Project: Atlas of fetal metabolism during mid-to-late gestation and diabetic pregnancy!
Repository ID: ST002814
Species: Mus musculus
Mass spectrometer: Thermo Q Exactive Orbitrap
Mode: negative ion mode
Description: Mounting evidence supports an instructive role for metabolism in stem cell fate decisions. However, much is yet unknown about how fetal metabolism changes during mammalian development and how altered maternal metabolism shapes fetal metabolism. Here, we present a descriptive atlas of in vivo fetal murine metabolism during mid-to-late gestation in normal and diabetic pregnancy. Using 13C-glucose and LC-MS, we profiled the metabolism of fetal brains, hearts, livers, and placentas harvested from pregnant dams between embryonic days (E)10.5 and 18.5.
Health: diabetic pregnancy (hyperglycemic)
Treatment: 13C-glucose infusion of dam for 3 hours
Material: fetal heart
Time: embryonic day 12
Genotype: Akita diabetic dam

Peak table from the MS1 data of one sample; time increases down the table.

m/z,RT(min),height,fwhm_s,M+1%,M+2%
816.5358,1.48,3.9e5,33,67,-
337.3097,1.48,3.8e5,20,-,-
397.2240,1.48,3.7e5,19,-,-
890.5508,1.48,3.5e5,20,48,-
283.3270,1.48,3.4e5,30,-,-
335.1509,1.48,3.2e5,20,-,-
470.2540,1.48,3.2e5,25,-,-
326.1457,1.48,3.0e5,20,-,-
283.3904,1.48,3.0e5,19,-,-
894.5803,1.48,2.8e5,28,-,-
840.5351,1.48,2.5e5,22,57,-
297.0459,1.48,2.4e5,14,-,-
473.2793,1.48,2.4e5,22,-,-
121.3207,1.48,2.3e5,17,-,-
401.1982,1.48,2.2e5,8,-,-
325.2728,1.48,2.2e5,16,-,-
678.2931,1.48,2.1e5,17,-,-
425.2554,1.48,2.1e5,14,-,-
325.3097,1.48,2.1e5,20,-,-
91.0203,1.48,2.1e5,34,-,-
255.2315,1.52,4.0e8,19,17,1
283.2628,1.52,2.2e8,22,19,2
311.1671,1.52,2.8e7,19,18,4
325.1825,1.52,2.5e7,19,20,4
447.1319,1.52,1.1e7,19,19,-
297.1514,1.52,1.0e7,19,16,4
281.2476,1.52,5.2e6,22,19,26
269.2474,1.52,3.8e6,19,18,-
265.1467,1.52,2.8e6,16,12,-
483.2727,1.52,1.7e6,22,36,-
293.1778,1.52,1.7e6,19,14,-
275.1673,1.52,1.5e6,16,19,17
303.1981,1.52,1.3e6,19,17,-
309.1729,1.52,1.3e6,19,21,-
335.1846,1.52,1.2e6,22,30,19
327.2311,1.52,1.1e6,19,28,-
336.3254,1.52,1.1e6,30,26,-
279.2319,1.52,1.1e6,22,28,-
337.2038,1.52,9.0e5,16,-,-
613.5384,1.52,7.6e5,16,-,-
326.2683,1.52,7.5e5,25,23,-
321.2089,1.52,7.5e5,22,-,-
280.3091,1.52,6.6e5,19,-,-
381.2297,1.52,5.9e5,19,-,-
303.2316,1.52,5.0e5,19,-,-
70.8157,1.52,4.9e5,22,-,-
510.2829,1.52,4.9e5,19,-,-
431.3355,1.52,4.6e5,19,36,-
309.1516,1.52,4.5e5,16,-,-
892.5668,1.52,4.2e5,20,-,-
223.0268,1.52,4.0e5,25,-,-
227.2922,1.52,3.6e5,16,-,-
280.3266,1.52,3.3e5,30,-,-
527.2620,1.52,3.2e5,22,-,-
373.1674,1.52,2.9e5,16,-,-
641.5691,1.52,2.9e5,14,-,-
373.0433,1.52,2.7e5,22,-,-
339.2885,1.52,2.4e5,16,-,-
421.2237,1.52,2.3e5,22,-,-
227.2002,1.57,1.7e8,19,14,1
297.2419,1.57,6.0e6,16,19,5
357.2991,1.57,5.0e6,28,28,-
269.2109,1.57,4.3e6,14,16,-
449.1480,1.57,4.1e6,19,23,-
241.2159,1.57,3.9e6,19,19,-
248.0787,1.57,3.9e6,17,25,-
239.0583,1.57,2.4e6,25,-,-
213.1844,1.57,2.2e6,17,12,-
255.2778,1.57,2.1e6,16,16,-
299.2576,1.57,2.0e6,22,28,-
384.3100,1.57,1.9e6,25,25,-
255.2427,1.57,1.8e6,19,-,-
329.2679,1.57,1.8e6,25,18,-
271.2265,1.57,1.7e6,17,18,-
298.2370,1.57,1.7e6,19,17,-
253.2162,1.57,1.6e6,19,18,57
401.2887,1.57,1.3e6,25,17,-
308.2942,1.57,1.3e6,28,25,-
400.3044,1.57,1.3e6,22,22,-
283.3169,1.57,1.1e6,19,21,-
311.2210,1.57,7.7e5,19,-,-
280.2837,1.57,7.4e5,25,-,-
792.5354,1.57,7.3e5,33,51,-
255.1962,1.57,7.0e5,16,-,-
283.1904,1.57,6.9e5,17,-,-
356.2789,1.57,6.8e5,30,-,-
239.2001,1.57,6.3e5,19,-,-
255.1241,1.57,5.9e5,22,-,-
283.2272,1.57,5.4e5,19,-,-
536.5014,1.57,5.1e5,14,-,-
267.2315,1.57,4.6e5,16,-,-
585.5066,1.57,4.6e5,14,-,-
403.3048,1.57,4.6e5,22,-,-
295.2259,1.57,4.5e5,19,-,-
401.3246,1.57,4.4e5,25,-,-
235.1323,1.57,4.4e5,17,-,-
322.2372,1.57,4.1e5,22,-,-
270.2063,1.57,4.1e5,11,-,-
283.1368,1.57,3.9e5,22,-,-
255.1791,1.57,3.4e5,19,-,-
373.2937,1.57,3.4e5,17,-,-
508.4703,1.57,3.1e5,14,-,-
285.2416,1.57,2.9e5,25,-,-
790.5219,1.57,2.7e5,22,-,-
371.2784,1.57,2.4e5,25,-,-
353.3041,1.57,2.2e5,22,-,-
463.1634,1.57,2.2e5,19,-,-
311.2574,1.57,2.1e5,19,-,-
280.2631,1.61,2.9e8,28,19,2
278.2476,1.61,6.4e7,25,19,3
199.1687,1.61,7.9e6,17,11,-
205.1581,1.61,5.2e6,22,14,-
292.2267,1.61,3.8e6,25,19,-
185.1530,1.61,3.4e6,14,9,-
342.2630,1.61,3.1e6,22,20,-
385.1766,1.61,2.5e6,22,22,18
294.2420,1.61,2.1e6,22,22,-
324.2525,1.61,1.7e6,28,21,-
282.2787,1.61,1.6e6,28,27,-
269.1384,1.61,1.2e6,17,-,-
241.0707,1.61,1.0e6,19,-,-
276.2322,1.61,1.0e6,19,-,-
355.1661,1.61,9.6e5,22,-,-
340.2473,1.61,8.0e5,22,-,-
70.0658,1.61,6.6e5,25,-,-
241.1796,1.61,5.9e5,14,-,-
197.1530,1.61,5.2e5,14,-,-
821.5695,1.61,4.8e5,36,46,-
225.1845,1.61,4.6e5,17,-,-
372.2734,1.61,4.5e5,25,-,-
239.1276,1.61,4.2e5,17,-,-
412.1873,1.61,4.0e5,17,-,-
255.1588,1.61,3.9e5,17,-,-
373.2577,1.61,3.9e5,25,-,-
301.2372,1.61,3.7e5,14,-,-
211.1687,1.61,3.5e5,11,-,-
85.0278,1.61,3.3e5,28,-,-
403.1868,1.61,3.1e5,14,-,-
257.2113,1.61,2.9e5,19,-,-
249.1484,1.61,2.9e5,22,-,-
267.1949,1.61,2.9e5,11,-,-
233.1533,1.61,2.8e5,25,-,-
254.2476,1.66,1.5e7,25,19,-
171.1373,1.66,5.0e6,17,11,-
296.2578,1.66,4.5e6,19,22,-
385.1636,1.66,3.6e6,19,23,-
265.1068,1.66,3.4e6,19,16,-
310.2373,1.66,1.7e6,25,21,-
314.2686,1.66,1.5e6,19,16,-
280.2116,1.66,1.4e6,28,20,-
253.1434,1.66,1.4e6,14,-,-
226.2162,1.66,1.4e6,22,-,-
280.3180,1.66,1.1e6,17,32,-
227.1635,1.66,1.0e6,19,-,-
145.0488,1.66,7.5e5,19,-,-
211.1323,1.66,6.7e5,17,-,-
393.2756,1.66,6.5e5,28,23,36
213.1479,1.66,6.0e5,14,-,-
313.2366,1.66,5.3e5,19,-,-
308.2217,1.66,4.9e5,19,-,-
280.2882,1.66,4.9e5,25,-,-
183.1372,1.66,4.7e5,14,-,-
429.1532,1.66,4.4e5,19,-,-
285.2053,1.66,4.4e5,22,-,-
249.0762,1.66,3.7e5,19,-,-
524.2957,1.66,3.5e5,22,-,-
524.2752,1.66,3.5e5,19,-,-
240.0575,1.66,3.1e5,28,-,-
258.2403,1.66,3.1e5,25,-,-
339.2268,1.66,2.8e5,19,-,-
290.2114,1.66,2.5e5,17,-,-
428.1688,1.66,2.2e5,14,-,-
157.1216,1.71,1.7e7,17,8,-
417.1533,1.71,7.0e6,19,23,4
312.2530,1.71,1.4e6,19,-,-
155.1059,1.71,1.4e6,17,-,-
401.1584,1.71,1.3e6,22,-,-
412.1744,1.71,6.9e5,19,-,-
500.2754,1.71,6.6e5,22,-,-
199.1322,1.71,6.5e5,17,-,-
169.1216,1.71,6.5e5,19,-,-
198.1847,1.71,5.8e5,19,-,-
582.3382,1.71,3.4e5,22,-,-
480.3070,1.71,3.2e5,22,-,-
326.2319,1.71,2.7e5,17,-,-
460.1583,1.71,2.2e5,17,-,-
143.1059,1.75,2.9e7,14,7,-
165.0391,1.75,3.0e6,17,5,9
233.0752,1.75,2.7e6,14,15,-
467.1577,1.75,9.2e5,11,-,-
584.3537,1.75,8.3e5,25,35,-
604.3222,1.75,6.5e5,19,45,-
580.3218,1.75,5.0e5,22,33,-
227.1273,1.75,4.4e5,17,-,-
166.0387,1.75,3.6e5,30,-,-
452.2757,1.75,2.9e5,14,-,-
356.1699,1.75,2.1e5,22,-,-
163.0747,1.80,5.6e6,11,9,-
148.9507,1.80,3.4e6,17,-,-
556.3224,1.80,1.9e6,19,27,-
